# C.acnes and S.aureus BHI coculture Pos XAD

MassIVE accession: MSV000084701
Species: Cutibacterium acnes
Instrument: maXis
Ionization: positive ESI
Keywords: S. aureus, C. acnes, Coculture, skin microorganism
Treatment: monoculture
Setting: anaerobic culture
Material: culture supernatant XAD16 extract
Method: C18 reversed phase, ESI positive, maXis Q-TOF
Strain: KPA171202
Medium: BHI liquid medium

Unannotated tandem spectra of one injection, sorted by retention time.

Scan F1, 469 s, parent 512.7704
116.069 : 8 | 195.115 : 8 | 217.131 : 35 | 227.101 : 12 | 233.162 : 8 | 243.130 : 7 | 245.113 : 100 | 246.120 : 18 | 283.128 : 19 | 295.165 : 25 | 296.165 : 10 | 342.180 : 18 | 358.212 : 16 | 392.213 : 8 | 427.264 : 12 | 455.262 : 14 | 472.289 : 11 | 486.270 : 13

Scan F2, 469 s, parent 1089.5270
211.143 : 8 | 233.128 : 23 | 244.125 : 8 | 245.115 : 12 | 261.123 : 48 | 262.124 : 12 | 344.177 : 13 | 376.185 : 100 | 377.191 : 22 | 454.194 : 44 | 455.187 : 8 | 489.273 : 12 | 583.321 : 9 | 601.264 : 67 | 602.264 : 30 | 603.269 : 7 | 714.344 : 37 | 715.354 : 16

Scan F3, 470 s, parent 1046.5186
211.139 : 2 | 229.154 : 2 | 244.129 : 2 | 245.111 : 5 | 274.092 : 2 | 296.131 : 1 | 344.188 : 2 | 440.255 : 2 | 507.225 : 1 | 530.246 : 2 | 539.284 : 1 | 540.292 : 2 | 583.328 : 2 | 584.328 : 1 | 652.379 : 1 | 849.411 : 2 | 1028.504 : 1 | 1046.521 : 100

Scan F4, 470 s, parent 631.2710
169.131 : 6 | 183.090 : 8 | 183.152 : 11 | 184.072 : 19 | 211.142 : 5 | 215.139 : 7 | 223.073 : 7 | 227.101 : 6 | 229.098 : 100 | 229.151 : 10 | 230.099 : 25 | 231.114 : 8 | 241.084 : 9 | 258.108 : 20 | 276.115 : 11 | 283.143 : 6 | 360.187 : 5 | 374.165 : 6

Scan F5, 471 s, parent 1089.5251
229.150 : 5 | 233.126 : 17 | 245.112 : 10 | 261.123 : 46 | 262.125 : 11 | 344.165 : 5 | 376.183 : 100 | 377.184 : 15 | 454.192 : 48 | 455.197 : 16 | 489.265 : 7 | 573.263 : 7 | 574.256 : 6 | 583.333 : 8 | 601.261 : 56 | 602.261 : 23 | 714.352 : 34 | 715.354 : 16

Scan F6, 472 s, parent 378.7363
120.076 : 6 | 130.047 : 7 | 130.066 : 10 | 147.075 : 11 | 169.135 : 5 | 176.142 : 100 | 177.147 : 12 | 197.131 : 4 | 227.104 : 13 | 234.145 : 4 | 244.131 : 23 | 266.142 : 4 | 289.227 : 7 | 317.222 : 13 | 377.232 : 6

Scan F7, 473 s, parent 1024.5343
245.113 : 56 | 295.165 : 82 | 314.185 : 17 | 342.181 : 13 | 355.159 : 19 | 356.146 : 14 | 373.171 : 20 | 392.216 : 83 | 393.220 : 15 | 455.265 : 15 | 511.289 : 35 | 539.285 : 100 | 540.287 : 39 | 583.321 : 54 | 584.326 : 18 | 652.369 : 67 | 653.375 : 27 | 780.429 : 17

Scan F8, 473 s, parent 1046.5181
229.153 : 1 | 245.115 : 2 | 246.118 : 1 | 295.166 : 1 | 344.185 : 1 | 392.213 : 1 | 539.284 : 2 | 540.284 : 2 | 583.324 : 1 | 584.322 : 1 | 652.371 : 1 | 653.367 : 1 | 849.423 : 2 | 850.409 : 1 | 917.475 : 1 | 918.481 : 1 | 1029.474 : 1 | 1046.518 : 100

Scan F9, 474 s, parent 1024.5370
245.112 : 56 | 295.165 : 89 | 296.169 : 15 | 314.184 : 24 | 355.160 : 21 | 373.170 : 24 | 392.217 : 88 | 393.220 : 21 | 455.263 : 20 | 511.291 : 35 | 512.293 : 15 | 539.285 : 100 | 540.289 : 34 | 583.324 : 54 | 584.325 : 19 | 652.370 : 64 | 653.375 : 26 | 780.428 : 20

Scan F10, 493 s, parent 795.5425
116.072 : 13 | 130.063 : 6 | 173.089 : 6 | 183.146 : 5 | 211.145 : 4 | 229.153 : 21 | 244.129 : 8 | 245.120 : 5 | 247.104 : 5 | 252.139 : 6 | 326.202 : 5 | 349.180 : 5 | 391.171 : 6 | 473.279 : 9 | 474.283 : 5 | 555.228 : 5 | 793.539 : 5 | 795.544 : 100

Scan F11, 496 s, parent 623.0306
329.960 : 6 | 331.954 : 12 | 333.952 : 6 | 351.962 : 9 | 353.953 : 6 | 393.968 : 28 | 413.976 : 16 | 415.971 : 14 | 416.959 : 6 | 455.988 : 20 | 475.992 : 22 | 477.988 : 40 | 478.990 : 6 | 540.006 : 99 | 541.009 : 11 | 558.014 : 28 | 602.026 : 6 | 623.031 : 100

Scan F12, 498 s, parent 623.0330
229.157 : 5 | 289.942 : 5 | 291.935 : 7 | 329.957 : 6 | 331.956 : 9 | 351.956 : 8 | 353.957 : 5 | 393.970 : 20 | 413.976 : 10 | 415.971 : 12 | 455.988 : 17 | 475.995 : 26 | 477.989 : 32 | 478.984 : 5 | 540.006 : 93 | 541.014 : 11 | 558.017 : 29 | 623.032 : 100

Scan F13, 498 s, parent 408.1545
155.016 : 4 | 169.075 : 5 | 170.059 : 100 | 171.065 : 12 | 215.078 : 13

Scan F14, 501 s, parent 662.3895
166.087 : 8 | 167.120 : 6 | 170.060 : 16 | 173.089 : 10 | 176.141 : 25 | 190.158 : 8 | 195.113 : 10 | 197.129 : 6 | 199.100 : 7 | 229.150 : 10 | 230.112 : 7 | 244.125 : 9 | 263.137 : 64 | 291.155 : 7 | 316.165 : 6 | 360.191 : 100 | 361.193 : 26 | 496.275 : 7

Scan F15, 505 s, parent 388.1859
120.082 : 6 | 130.061 : 25 | 144.083 : 11 | 156.079 : 13 | 166.085 : 6 | 183.094 : 25 | 184.075 : 100 | 185.072 : 7 | 185.106 : 5 | 186.107 : 5 | 188.066 : 6 | 213.097 : 6 | 227.080 : 6 | 229.096 : 48 | 230.096 : 7 | 257.057 : 6 | 259.127 : 6 | 328.168 : 5

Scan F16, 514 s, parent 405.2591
95.090 : 4 | 131.076 : 4 | 135.121 : 6 | 148.056 : 4 | 155.016 : 7 | 171.012 : 10 | 196.134 : 4 | 199.088 : 16 | 225.039 : 5 | 230.113 : 4 | 245.094 : 7 | 256.054 : 4 | 299.058 : 5 | 345.237 : 4 | 347.261 : 4 | 360.111 : 4 | 403.272 : 7 | 405.261 : 100

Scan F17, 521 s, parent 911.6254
116.073 : 2 | 159.092 : 2 | 229.155 : 2 | 233.176 : 2 | 244.122 : 2 | 294.077 : 2 | 340.161 : 2 | 357.220 : 2 | 367.228 : 2 | 423.324 : 2 | 446.286 : 2 | 460.177 : 2 | 888.856 : 2 | 907.391 : 2 | 908.468 : 2 | 909.399 : 2 | 909.622 : 2 | 911.631 : 100

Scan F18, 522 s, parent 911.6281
183.148 : 2 | 197.126 : 4 | 229.151 : 4 | 230.113 : 2 | 244.126 : 5 | 245.098 : 2 | 284.107 : 3 | 322.094 : 3 | 339.136 : 3 | 340.166 : 3 | 344.084 : 2 | 376.199 : 3 | 474.197 : 3 | 479.241 : 2 | 588.312 : 3 | 909.457 : 3 | 909.613 : 3 | 911.631 : 100

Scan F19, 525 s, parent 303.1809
121.015 : 11 | 137.010 : 5 | 155.019 : 20 | 171.015 : 100 | 172.013 : 11 | 173.010 : 7 | 192.008 : 5 | 221.101 : 5 | 222.101 : 6 | 223.105 : 5 | 237.098 : 20 | 303.184 : 9

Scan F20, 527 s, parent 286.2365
121.012 : 10 | 137.005 : 6 | 139.026 : 6 | 153.003 : 5 | 155.019 : 34 | 156.998 : 6 | 157.015 : 5 | 171.013 : 100 | 172.016 : 12 | 173.005 : 8 | 173.130 : 5

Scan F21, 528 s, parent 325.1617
121.014 : 9 | 137.008 : 10 | 139.027 : 5 | 153.004 : 12 | 155.018 : 32 | 167.058 : 5 | 171.013 : 100 | 172.014 : 19 | 173.010 : 12 | 179.071 : 5 | 185.069 : 22 | 203.097 : 6 | 219.087 : 12 | 221.102 : 17 | 237.096 : 21 | 238.094 : 11 | 280.149 : 12 | 303.182 : 7

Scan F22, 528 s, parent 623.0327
289.944 : 10 | 291.939 : 6 | 331.954 : 11 | 351.960 : 7 | 353.953 : 6 | 373.963 : 7 | 393.968 : 20 | 395.962 : 6 | 413.977 : 13 | 415.972 : 14 | 455.985 : 24 | 457.981 : 9 | 475.992 : 20 | 477.990 : 35 | 540.005 : 100 | 541.013 : 10 | 558.012 : 23 | 623.032 : 92

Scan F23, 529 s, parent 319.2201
104.061 : 5 | 108.089 : 8 | 110.113 : 5 | 120.081 : 100 | 121.086 : 10 | 149.059 : 6 | 155.021 : 4 | 166.087 : 14 | 167.086 : 6 | 171.010 : 5 | 213.105 : 4 | 303.170 : 5

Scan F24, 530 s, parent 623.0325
125.991 : 6 | 287.948 : 5 | 331.951 : 17 | 349.961 : 7 | 351.958 : 9 | 352.947 : 5 | 393.968 : 26 | 413.976 : 19 | 415.976 : 14 | 455.988 : 23 | 457.983 : 12 | 475.997 : 23 | 477.990 : 39 | 540.005 : 98 | 541.012 : 17 | 558.015 : 32 | 559.016 : 7 | 623.034 : 100

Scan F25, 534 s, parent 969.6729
170.058 : 3 | 176.126 : 3 | 229.149 : 4 | 244.122 : 2 | 245.110 : 3 | 246.117 : 3 | 277.986 : 3 | 279.150 : 3 | 342.169 : 2 | 348.154 : 3 | 401.215 : 2 | 511.272 : 3 | 513.223 : 3 | 649.341 : 2 | 923.451 : 4 | 967.423 : 3 | 967.472 : 3 | 969.671 : 100

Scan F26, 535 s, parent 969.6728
171.134 : 2 | 213.129 : 2 | 217.136 : 2 | 227.107 : 2 | 229.153 : 3 | 230.159 : 3 | 261.123 : 2 | 302.170 : 3 | 309.095 : 2 | 325.069 : 2 | 437.191 : 2 | 610.281 : 2 | 648.263 : 2 | 649.335 : 2 | 707.304 : 2 | 924.471 : 2 | 967.452 : 4 | 969.672 : 100

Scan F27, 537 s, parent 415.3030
96.077 : 6 | 119.081 : 14 | 121.105 : 7 | 159.090 : 5 | 199.064 : 5 | 202.106 : 7 | 224.148 : 5 | 250.999 : 6 | 266.116 : 6 | 279.170 : 6 | 313.109 : 6 | 342.108 : 5 | 368.135 : 6 | 373.163 : 6 | 381.288 : 5 | 413.205 : 11 | 413.285 : 11 | 415.301 : 100

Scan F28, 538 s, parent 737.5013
211.142 : 4 | 229.151 : 4 | 230.111 : 3 | 238.112 : 2 | 245.118 : 2 | 326.135 : 3 | 326.200 : 2 | 344.133 : 3 | 365.221 : 3 | 382.167 : 2 | 397.168 : 3 | 414.157 : 2 | 438.186 : 2 | 561.273 : 3 | 580.285 : 2 | 592.204 : 3 | 735.340 : 3 | 737.501 : 100

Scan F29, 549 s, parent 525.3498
167.094 : 5 | 175.132 : 6 | 183.145 : 5 | 184.073 : 10 | 233.176 : 15 | 239.150 : 9 | 243.093 : 5 | 279.202 : 5 | 287.087 : 5 | 321.237 : 8 | 323.164 : 6 | 409.095 : 5 | 412.144 : 7 | 522.300 : 5 | 522.353 : 6 | 523.165 : 6 | 523.257 : 7 | 525.347 : 100

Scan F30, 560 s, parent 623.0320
287.946 : 5 | 289.942 : 11 | 329.955 : 5 | 331.952 : 12 | 351.961 : 10 | 353.957 : 9 | 373.961 : 6 | 393.970 : 27 | 413.975 : 15 | 415.971 : 11 | 455.987 : 18 | 457.986 : 7 | 475.997 : 27 | 477.989 : 43 | 540.006 : 96 | 541.010 : 13 | 558.021 : 35 | 623.031 : 100

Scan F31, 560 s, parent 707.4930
133.090 : 1 | 134.091 : 1 | 147.078 : 1 | 229.158 : 1 | 233.161 : 1 | 244.128 : 6 | 250.248 : 1 | 328.091 : 1 | 352.175 : 1 | 364.184 : 1 | 366.210 : 1 | 386.208 : 1 | 387.146 : 1 | 428.221 : 1 | 437.176 : 1 | 504.308 : 1 | 705.336 : 2 | 707.492 : 100

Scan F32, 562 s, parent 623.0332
289.942 : 7 | 331.957 : 11 | 351.958 : 8 | 393.970 : 24 | 413.975 : 16 | 415.975 : 16 | 455.983 : 16 | 457.978 : 5 | 475.989 : 20 | 476.991 : 5 | 477.989 : 33 | 540.006 : 96 | 541.008 : 14 | 558.015 : 30 | 619.439 : 51 | 620.441 : 75 | 621.442 : 25 | 623.033 : 100

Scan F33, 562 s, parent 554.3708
117.092 : 10 | 136.077 : 4 | 166.088 : 4 | 173.099 : 4 | 175.135 : 9 | 176.134 : 3 | 189.121 : 3 | 200.139 : 3 | 229.055 : 4 | 229.157 : 4 | 233.175 : 4 | 327.207 : 3 | 342.200 : 5 | 364.181 : 4 | 365.191 : 3 | 511.249 : 5 | 551.647 : 6 | 554.373 : 100

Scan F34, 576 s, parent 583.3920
117.089 : 4 | 175.133 : 10 | 176.142 : 4 | 233.176 : 5 | 234.176 : 5 | 255.156 : 7 | 283.172 : 3 | 311.253 : 5 | 312.262 : 5 | 358.143 : 4 | 389.254 : 7 | 447.286 : 5 | 485.236 : 3 | 562.355 : 4 | 581.247 : 6 | 581.292 : 4 | 581.328 : 6 | 583.392 : 100

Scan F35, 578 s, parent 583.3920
117.093 : 6 | 157.119 : 4 | 175.133 : 7 | 213.091 : 2 | 225.158 : 3 | 233.168 : 4 | 234.179 : 2 | 255.152 : 3 | 291.214 : 3 | 311.251 : 3 | 312.170 : 3 | 313.190 : 3 | 317.202 : 3 | 371.232 : 3 | 389.245 : 3 | 581.268 : 3 | 581.342 : 3 | 583.392 : 100

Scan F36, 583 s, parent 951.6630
157.126 : 3 | 158.126 : 2 | 197.123 : 1 | 211.095 : 1 | 234.011 : 1 | 239.103 : 1 | 244.130 : 1 | 245.108 : 1 | 278.217 : 1 | 358.221 : 1 | 366.109 : 1 | 399.152 : 1 | 460.131 : 1 | 463.211 : 1 | 485.100 : 1 | 537.247 : 1 | 949.383 : 1 | 951.663 : 100

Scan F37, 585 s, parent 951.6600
157.120 : 3 | 158.124 : 1 | 187.107 : 1 | 203.056 : 1 | 278.109 : 1 | 292.099 : 1 | 398.147 : 1 | 564.114 : 1 | 621.270 : 1 | 629.239 : 1 | 702.264 : 1 | 772.336 : 1 | 948.382 : 1 | 948.723 : 1 | 951.658 : 100

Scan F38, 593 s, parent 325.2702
98.097 : 3 | 109.104 : 3 | 130.069 : 3 | 131.020 : 3 | 134.095 : 3 | 136.110 : 3 | 167.141 : 3 | 180.098 : 3 | 185.070 : 11 | 207.094 : 3 | 213.066 : 10 | 225.122 : 3 | 229.104 : 4 | 230.119 : 3 | 239.060 : 3 | 278.165 : 3 | 280.150 : 7 | 325.271 : 100

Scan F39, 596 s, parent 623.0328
269.937 : 5 | 329.962 : 5 | 331.952 : 12 | 351.960 : 9 | 353.953 : 6 | 393.970 : 27 | 395.962 : 5 | 413.974 : 13 | 415.972 : 13 | 455.989 : 21 | 457.982 : 7 | 475.990 : 20 | 477.992 : 33 | 540.005 : 100 | 541.009 : 11 | 558.018 : 32 | 559.016 : 5 | 623.032 : 94

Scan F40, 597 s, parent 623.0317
289.942 : 7 | 291.940 : 7 | 329.957 : 5 | 331.948 : 11 | 351.958 : 9 | 352.948 : 5 | 393.968 : 25 | 413.976 : 16 | 415.969 : 14 | 455.989 : 21 | 457.978 : 7 | 475.994 : 19 | 477.989 : 39 | 478.984 : 6 | 540.006 : 100 | 541.010 : 11 | 558.018 : 33 | 623.033 : 87

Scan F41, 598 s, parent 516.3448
157.120 : 8 | 159.123 : 3 | 172.113 : 3 | 241.137 : 4 | 245.117 : 4 | 279.129 : 3 | 302.084 : 3 | 324.104 : 3 | 347.170 : 4 | 358.175 : 3 | 376.187 : 3 | 400.177 : 3 | 423.188 : 3 | 457.350 : 3 | 495.835 : 4 | 514.161 : 3 | 514.375 : 3 | 516.348 : 100

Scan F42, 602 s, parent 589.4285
587.550 : 54 | 589.427 : 100

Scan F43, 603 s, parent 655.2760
131.006 : 2 | 244.130 : 6 | 259.109 : 2 | 267.124 : 3 | 281.096 : 3 | 306.125 : 3 | 323.121 : 3 | 353.138 : 2 | 366.210 : 2 | 376.217 : 3 | 379.129 : 3 | 380.132 : 2 | 471.105 : 3 | 489.141 : 4 | 596.255 : 3 | 626.251 : 2 | 653.314 : 3 | 655.275 : 100

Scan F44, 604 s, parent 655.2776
123.039 : 2 | 161.013 : 3 | 188.023 : 2 | 188.104 : 3 | 203.138 : 2 | 219.015 : 2 | 231.102 : 2 | 244.127 : 4 | 245.107 : 3 | 248.116 : 2 | 255.045 : 2 | 260.102 : 2 | 412.148 : 2 | 517.158 : 2 | 585.234 : 3 | 653.266 : 5 | 653.338 : 2 | 655.273 : 100

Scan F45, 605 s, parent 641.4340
157.103 : 5 | 175.135 : 11 | 186.123 : 6 | 233.181 : 14 | 234.182 : 5 | 248.039 : 6 | 283.123 : 6 | 299.060 : 5 | 329.118 : 5 | 349.192 : 5 | 355.159 : 5 | 415.235 : 5 | 415.275 : 5 | 437.192 : 17 | 487.313 : 5 | 639.151 : 9 | 639.315 : 7 | 641.435 : 100

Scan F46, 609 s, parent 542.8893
115.074 : 18 | 117.088 : 16 | 157.124 : 100 | 215.165 : 20 | 233.176 : 13 | 256.263 : 39 | 257.280 : 13 | 281.094 : 12 | 283.261 : 17 | 284.296 : 15 | 295.179 : 12 | 311.295 : 13 | 371.233 : 31 | 499.276 : 16 | 500.269 : 13 | 505.332 : 12 | 540.534 : 60 | 541.219 : 16

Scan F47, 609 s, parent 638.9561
115.076 : 36 | 117.089 : 64 | 159.094 : 40 | 166.088 : 26 | 175.130 : 100 | 197.080 : 33 | 229.151 : 27 | 233.171 : 73 | 237.094 : 28 | 259.051 : 46 | 306.066 : 29 | 313.196 : 51 | 392.181 : 32 | 477.132 : 28 | 545.366 : 35 | 621.421 : 32 | 636.164 : 34 | 637.267 : 43

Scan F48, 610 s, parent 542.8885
115.076 : 9 | 117.090 : 20 | 157.123 : 100 | 215.161 : 26 | 233.176 : 12 | 256.264 : 29 | 283.258 : 8 | 284.300 : 14 | 295.187 : 11 | 311.297 : 21 | 353.227 : 12 | 371.241 : 12 | 411.265 : 12 | 429.290 : 23 | 524.335 : 9 | 540.533 : 28 | 541.204 : 10 | 541.361 : 9

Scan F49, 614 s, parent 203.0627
102.092 : 11 | 121.066 : 6 | 125.073 : 6 | 128.050 : 6 | 133.072 : 6 | 138.057 : 11 | 140.076 : 6 | 155.095 : 6 | 159.093 : 10 | 163.035 : 12 | 170.078 : 12 | 173.098 : 6 | 174.087 : 7 | 174.105 : 7 | 175.096 : 10 | 185.041 : 6 | 188.042 : 31 | 203.065 : 100

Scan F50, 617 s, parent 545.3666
99.078 : 8 | 119.084 : 5 | 132.985 : 4 | 139.071 : 5 | 157.126 : 8 | 185.037 : 5 | 217.131 : 6 | 229.152 : 9 | 239.135 : 7 | 255.155 : 5 | 328.140 : 5 | 372.185 : 5 | 385.123 : 6 | 488.322 : 5 | 500.248 : 5 | 543.202 : 5 | 543.412 : 5 | 545.365 : 100

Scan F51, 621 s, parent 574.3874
130.067 : 4 | 157.123 : 24 | 182.063 : 5 | 215.163 : 15 | 250.181 : 4 | 295.193 : 4 | 296.186 : 5 | 319.096 : 6 | 371.231 : 4 | 410.175 : 5 | 411.261 : 4 | 429.283 : 6 | 505.230 : 7 | 515.416 : 4 | 537.313 : 5 | 571.271 : 5 | 572.471 : 4 | 574.389 : 100

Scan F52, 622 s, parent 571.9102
117.088 : 25 | 157.122 : 100 | 159.141 : 15 | 201.127 : 21 | 221.122 : 16 | 233.172 : 21 | 241.108 : 24 | 291.084 : 17 | 380.150 : 21 | 429.280 : 18 | 437.199 : 23 | 483.155 : 20 | 487.327 : 25 | 527.246 : 26 | 563.370 : 16 | 569.202 : 21 | 569.252 : 27 | 569.578 : 15

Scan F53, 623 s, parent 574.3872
115.073 : 1 | 157.123 : 4 | 206.136 : 2 | 215.164 : 2 | 273.198 : 1 | 295.188 : 1 | 353.226 : 1 | 371.243 : 1 | 372.245 : 1 | 412.268 : 1 | 429.284 : 2 | 487.333 : 2 | 488.314 : 1 | 505.251 : 1 | 527.350 : 1 | 545.373 : 1 | 563.375 : 1 | 574.388 : 100

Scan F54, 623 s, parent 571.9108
115.072 : 19 | 117.093 : 22 | 157.120 : 100 | 158.132 : 15 | 175.130 : 15 | 206.137 : 21 | 215.165 : 33 | 273.207 : 18 | 295.184 : 13 | 296.194 : 16 | 353.224 : 27 | 371.243 : 36 | 411.268 : 23 | 429.282 : 25 | 485.315 : 13 | 487.323 : 15 | 545.372 : 14 | 569.242 : 17

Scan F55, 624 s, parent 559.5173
157.121 : 1 | 165.004 : 1 | 167.111 : 2 | 181.095 : 1 | 184.071 : 2 | 197.053 : 1 | 202.041 : 1 | 215.166 : 1 | 225.058 : 1 | 232.077 : 1 | 282.275 : 1 | 291.220 : 1 | 309.113 : 1 | 392.218 : 1 | 429.139 : 1 | 441.256 : 1 | 449.127 : 1 | 559.519 : 100

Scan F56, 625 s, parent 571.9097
115.074 : 11 | 157.121 : 100 | 158.126 : 13 | 177.123 : 9 | 215.164 : 33 | 233.175 : 7 | 273.204 : 8 | 313.201 : 8 | 353.231 : 9 | 371.240 : 19 | 372.244 : 7 | 389.247 : 8 | 429.282 : 15 | 469.320 : 7 | 487.318 : 14 | 527.358 : 13 | 569.244 : 7 | 569.298 : 12

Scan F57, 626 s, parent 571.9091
99.079 : 7 | 115.077 : 16 | 157.122 : 100 | 158.126 : 7 | 177.119 : 9 | 215.164 : 16 | 273.204 : 8 | 295.187 : 12 | 313.199 : 7 | 353.229 : 12 | 371.239 : 14 | 429.282 : 18 | 469.323 : 6 | 487.321 : 18 | 527.354 : 7 | 553.359 : 10 | 553.872 : 10 | 564.383 : 6

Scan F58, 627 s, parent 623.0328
289.940 : 7 | 291.936 : 6 | 331.952 : 12 | 351.959 : 9 | 353.949 : 6 | 393.970 : 22 | 413.976 : 16 | 415.967 : 7 | 455.987 : 20 | 457.978 : 5 | 475.995 : 18 | 477.986 : 36 | 478.989 : 7 | 540.005 : 100 | 541.003 : 15 | 558.018 : 27 | 559.018 : 5 | 623.031 : 89

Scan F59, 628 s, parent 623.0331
269.933 : 7 | 289.944 : 6 | 290.925 : 5 | 329.959 : 8 | 331.954 : 12 | 351.959 : 10 | 393.970 : 21 | 395.965 : 5 | 413.975 : 10 | 415.973 : 12 | 455.984 : 17 | 457.979 : 5 | 475.994 : 24 | 477.990 : 29 | 540.007 : 96 | 541.014 : 6 | 558.018 : 24 | 623.032 : 100

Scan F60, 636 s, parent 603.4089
97.068 : 5 | 115.071 : 8 | 157.126 : 29 | 215.163 : 13 | 229.158 : 9 | 245.075 : 6 | 255.021 : 6 | 277.133 : 6 | 283.013 : 7 | 315.127 : 7 | 319.188 : 7 | 367.272 : 6 | 429.282 : 7 | 487.308 : 6 | 563.389 : 5 | 601.423 : 8 | 601.533 : 9 | 603.412 : 100

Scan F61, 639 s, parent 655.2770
149.131 : 6 | 167.070 : 8 | 176.064 : 7 | 211.085 : 7 | 219.147 : 6 | 222.992 : 6 | 282.278 : 27 | 294.186 : 7 | 310.228 : 8 | 316.027 : 6 | 318.002 : 6 | 347.167 : 6 | 381.286 : 9 | 486.323 : 7 | 540.161 : 8 | 543.197 : 6 | 597.249 : 6 | 655.276 : 100

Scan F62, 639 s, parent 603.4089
157.122 : 8 | 177.118 : 1 | 186.122 : 1 | 215.161 : 2 | 273.204 : 1 | 295.192 : 1 | 313.199 : 1 | 353.224 : 1 | 371.236 : 1 | 429.282 : 1 | 527.357 : 1 | 543.316 : 1 | 582.381 : 1 | 582.884 : 1 | 585.390 : 1 | 600.214 : 1 | 601.530 : 2 | 603.407 : 100

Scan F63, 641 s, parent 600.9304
99.083 : 8 | 115.076 : 12 | 117.088 : 8 | 157.122 : 100 | 158.124 : 10 | 206.141 : 11 | 215.165 : 21 | 273.208 : 8 | 295.184 : 8 | 313.195 : 7 | 371.242 : 16 | 411.271 : 10 | 429.274 : 12 | 469.301 : 7 | 527.342 : 8 | 543.339 : 7 | 582.372 : 7 | 582.889 : 9

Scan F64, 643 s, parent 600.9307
157.122 : 100 | 158.123 : 17 | 206.132 : 11 | 215.166 : 31 | 233.174 : 17 | 255.156 : 9 | 273.207 : 15 | 295.187 : 11 | 353.229 : 18 | 371.239 : 30 | 389.245 : 9 | 411.269 : 9 | 429.273 : 23 | 447.294 : 9 | 469.314 : 13 | 545.359 : 10 | 563.375 : 9 | 598.318 : 9

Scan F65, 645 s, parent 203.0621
117.053 : 4 | 122.074 : 4 | 123.079 : 5 | 131.972 : 4 | 138.054 : 4 | 143.048 : 4 | 155.064 : 4 | 159.085 : 4 | 162.105 : 4 | 163.034 : 7 | 164.081 : 4 | 165.046 : 4 | 171.120 : 4 | 185.174 : 5 | 186.050 : 5 | 188.043 : 12 | 189.052 : 5 | 203.065 : 100

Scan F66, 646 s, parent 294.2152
105.073 : 7 | 125.070 : 14 | 131.006 : 10 | 137.072 : 31 | 164.105 : 6 | 191.115 : 9 | 193.134 : 18 | 215.996 : 7 | 219.148 : 6 | 221.160 : 13 | 247.140 : 35 | 248.147 : 9 | 249.100 : 6 | 249.159 : 100 | 250.158 : 28 | 264.207 : 6 | 292.195 : 14 | 294.217 : 33

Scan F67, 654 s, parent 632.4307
157.121 : 23 | 197.112 : 4 | 210.048 : 4 | 215.163 : 6 | 216.167 : 7 | 221.158 : 4 | 274.098 : 5 | 331.155 : 4 | 371.241 : 7 | 389.237 : 4 | 402.239 : 4 | 421.224 : 4 | 429.280 : 19 | 469.308 : 7 | 487.325 : 5 | 502.170 : 4 | 630.539 : 5 | 632.431 : 100

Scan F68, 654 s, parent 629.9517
99.085 : 20 | 157.120 : 100 | 175.124 : 19 | 206.141 : 22 | 211.145 : 18 | 215.164 : 64 | 216.165 : 16 | 223.061 : 14 | 233.171 : 19 | 244.129 : 16 | 295.185 : 21 | 337.074 : 14 | 355.068 : 13 | 371.240 : 25 | 382.093 : 17 | 425.123 : 14 | 429.282 : 14 | 487.318 : 14

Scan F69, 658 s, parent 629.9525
115.076 : 13 | 117.091 : 16 | 157.121 : 100 | 158.127 : 8 | 177.114 : 8 | 206.150 : 8 | 215.164 : 40 | 233.169 : 8 | 235.156 : 10 | 273.206 : 11 | 331.246 : 9 | 371.102 : 8 | 371.239 : 19 | 429.288 : 17 | 469.303 : 11 | 559.527 : 8 | 611.902 : 9 | 621.424 : 16

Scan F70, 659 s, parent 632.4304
115.073 : 1 | 157.122 : 9 | 158.123 : 1 | 159.136 : 1 | 177.117 : 2 | 206.139 : 2 | 215.160 : 2 | 216.168 : 1 | 233.174 : 1 | 295.184 : 1 | 371.233 : 1 | 387.245 : 1 | 403.131 : 1 | 429.278 : 1 | 527.348 : 1 | 585.408 : 1 | 621.425 : 1 | 632.429 : 100

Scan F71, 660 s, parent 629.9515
99.080 : 14 | 117.092 : 17 | 157.120 : 100 | 158.125 : 27 | 177.117 : 14 | 206.142 : 31 | 215.161 : 50 | 233.174 : 12 | 273.199 : 28 | 353.229 : 17 | 371.233 : 21 | 411.263 : 20 | 425.127 : 11 | 429.280 : 13 | 469.308 : 18 | 487.327 : 13 | 559.505 : 14 | 628.262 : 14

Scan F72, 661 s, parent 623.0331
290.934 : 8 | 292.919 : 7 | 329.960 : 8 | 331.956 : 17 | 351.957 : 12 | 371.242 : 8 | 393.971 : 27 | 413.975 : 13 | 415.969 : 11 | 455.983 : 18 | 457.981 : 14 | 475.993 : 22 | 477.993 : 33 | 478.984 : 7 | 540.005 : 81 | 541.009 : 13 | 558.019 : 35 | 623.031 : 100

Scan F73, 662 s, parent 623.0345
157.123 : 12 | 269.933 : 10 | 331.955 : 23 | 333.961 : 10 | 351.956 : 19 | 352.945 : 10 | 353.952 : 11 | 393.965 : 37 | 413.975 : 17 | 415.970 : 24 | 455.985 : 27 | 457.982 : 9 | 475.994 : 26 | 477.990 : 39 | 540.003 : 100 | 541.012 : 20 | 558.018 : 34 | 623.036 : 93

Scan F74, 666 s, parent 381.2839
112.077 : 13 | 126.091 : 35 | 157.135 : 14 | 176.063 : 10 | 180.103 : 23 | 182.112 : 12 | 225.158 : 17 | 234.111 : 53 | 250.139 : 11 | 263.143 : 16 | 279.168 : 31 | 291.170 : 60 | 292.168 : 19 | 293.181 : 13 | 295.200 : 12 | 336.224 : 96 | 337.227 : 15 | 381.284 : 100
